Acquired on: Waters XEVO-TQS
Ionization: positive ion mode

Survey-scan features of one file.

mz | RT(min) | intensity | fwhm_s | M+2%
141.214 | 0.66 | 5.5e6 | 85 | -
212.135 | 0.71 | 4.8e6 | 30 | -
186.660 | 0.71 | 4.5e6 | 44 | -
184.804 | 0.81 | 4.7e6 | 73 | -
166.178 | 0.81 | 4.6e6 | 28 | -
123.740 | 1.02 | 5.4e6 | 22 | -
121.820 | 1.02 | 4.7e6 | 25 | -
252.333 | 1.08 | 5.3e6 | 54 | -
185.060 | 1.08 | 4.6e6 | 92 | -
122.140 | 1.13 | 4.8e6 | 41 | -
211.623 | 1.13 | 4.7e6 | 22 | -
336.888 | 1.13 | 4.7e6 | 32 | -
367.996 | 1.29 | 5.4e6 | 57 | -
368.124 | 1.34 | 5.2e6 | 47 | -
233.258 | 1.39 | 4.9e6 | 51 | -
309.620 | 1.39 | 4.7e6 | 32 | -
158.881 | 1.39 | 4.5e6 | 47 | -
361.595 | 1.45 | 5.7e6 | 76 | -
346.169 | 1.45 | 5.6e6 | 92 | -
345.785 | 1.45 | 5.2e6 | 70 | -
173.026 | 1.45 | 4.5e6 | 41 | -
361.083 | 1.50 | 6.9e6 | 38 | -
360.763 | 1.50 | 6.6e6 | 41 | -
156.896 | 1.50 | 6.5e6 | 41 | -
173.090 | 1.50 | 5.7e6 | 32 | -
310.132 | 1.50 | 5.4e6 | 87 | -
165.729 | 1.50 | 5.0e6 | 70 | -
159.073 | 1.50 | 5.0e6 | 32 | -
139.294 | 1.50 | 5.0e6 | 89 | -
333.879 | 1.50 | 4.5e6 | 28 | -
363.771 | 1.50 | 4.5e6 | 51 | -
331.703 | 1.55 | 3.6e7 | 41 | -
360.187 | 1.55 | 2.7e7 | 38 | -
360.251 | 1.55 | 2.5e7 | 41 | -
360.315 | 1.55 | 2.4e7 | 38 | -
333.175 | 1.55 | 2.3e7 | 41 | -
360.059 | 1.55 | 2.3e7 | 38 | -
359.995 | 1.55 | 2.2e7 | 41 | -
333.303 | 1.55 | 2.1e7 | 44 | -
359.867 | 1.55 | 2.1e7 | 38 | -
